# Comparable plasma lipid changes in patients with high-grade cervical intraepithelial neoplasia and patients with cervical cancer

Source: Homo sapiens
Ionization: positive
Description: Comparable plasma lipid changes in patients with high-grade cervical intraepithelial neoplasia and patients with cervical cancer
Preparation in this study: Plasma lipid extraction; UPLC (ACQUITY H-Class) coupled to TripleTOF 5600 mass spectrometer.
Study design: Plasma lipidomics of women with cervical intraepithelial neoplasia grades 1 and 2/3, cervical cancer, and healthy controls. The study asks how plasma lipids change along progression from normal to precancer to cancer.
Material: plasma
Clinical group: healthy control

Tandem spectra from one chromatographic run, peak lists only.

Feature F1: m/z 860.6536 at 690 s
mz,Rel. Int. (%)
786.5826,83.01
786.5905,99.51
786.5984,78.52
786.6064,68.02
786.6182,36.50
787.5894,25.49
860.6409,85.50
860.6492,100.00
860.6617,78.52

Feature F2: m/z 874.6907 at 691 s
mz,Rel. Int. (%)
786.5865,15.01
786.5945,15.01
787.5815,72.90
787.5934,88.62
787.6093,69.24
787.6212,100.00
816.6232,11.35
874.6786,41.02
874.6912,33.69
874.7037,26.00

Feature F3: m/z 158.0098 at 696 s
mz,Rel. Int. (%)
54.9865,2.33
58.0668,4.88
98.9760,100.00
98.9788,58.84
99.0167,2.56
99.0913,2.56
116.9577,4.65
140.0007,4.65
158.0102,64.65
158.0138,76.51

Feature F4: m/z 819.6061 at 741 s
mz,Rel. Int. (%)
184.0708,3.77
800.6152,7.55
819.6041,98.84
819.6161,100.00

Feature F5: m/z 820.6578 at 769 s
mz,Rel. Int. (%)
762.5682,12.12
762.5877,24.84
762.6033,55.77
762.6111,49.68
762.6267,24.84
820.6486,69.09
820.6567,87.25
820.6648,100.00

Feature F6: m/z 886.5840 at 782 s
mz,Rel. Int. (%)
789.5962,5.42
789.6121,11.11
789.6319,8.40
886.5727,100.00
886.5811,95.41

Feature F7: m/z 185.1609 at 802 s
mz,Rel. Int. (%)
58.0684,24.39
126.0888,48.79
144.0494,48.79
185.1589,100.00
185.1628,100.00

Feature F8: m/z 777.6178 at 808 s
mz,Rel. Int. (%)
451.0308,6.02
540.1620,6.02
777.6081,100.00
777.6199,99.37

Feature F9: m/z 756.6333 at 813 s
mz,Rel. Int. (%)
576.5651,23.19
594.5964,14.09
738.6006,27.72
738.6082,27.72
738.6159,27.72
738.6274,46.37
738.6466,27.72
756.6298,100.00

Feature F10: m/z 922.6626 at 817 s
mz,Rel. Int. (%)
922.5364,9.23
922.5793,15.17
922.6051,15.48
922.6351,47.02
922.6480,100.00
922.6566,94.34
922.6738,62.79
922.6866,59.81
922.7081,24.71
922.7167,19.64
922.7382,9.82
922.7553,5.95
923.0172,5.95

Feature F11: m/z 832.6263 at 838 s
mz,Rel. Int. (%)
221.0856,5.65
816.6497,11.30
832.6232,100.00

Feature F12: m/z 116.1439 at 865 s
mz,Rel. Int. (%)
72.0832,0.82
74.0980,14.62
116.1425,100.00
